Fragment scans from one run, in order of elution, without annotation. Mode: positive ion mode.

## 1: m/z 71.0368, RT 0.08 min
55.055 24
56.965 100
57.058 6
58.505 3
60.958 5
67.510 17

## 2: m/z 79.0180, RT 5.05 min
51.286 6
56.227 6
56.965 100
61.011 7
63.340 6
63.999 34
67.511 14
72.198 6
72.938 35
76.491 7
76.516 36

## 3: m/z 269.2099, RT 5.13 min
57.071 3
69.071 5
71.086 4
81.071 4
83.086 5
93.070 4
95.086 4
109.102 5
136.175 3
209.192 3
269.209 100

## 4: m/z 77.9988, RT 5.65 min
52.019 100
55.018 6
63.998 9
72.937 21

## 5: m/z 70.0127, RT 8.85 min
56.965 100
58.505 3
67.510 19

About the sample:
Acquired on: Q-Exactive
Study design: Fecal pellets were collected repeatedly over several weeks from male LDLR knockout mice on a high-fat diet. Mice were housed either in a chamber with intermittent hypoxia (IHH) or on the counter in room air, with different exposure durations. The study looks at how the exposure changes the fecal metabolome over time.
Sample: run type: blank
Dataset: Mouse Fecal Metabolites
Tags: Mouse, Fecal, Feces
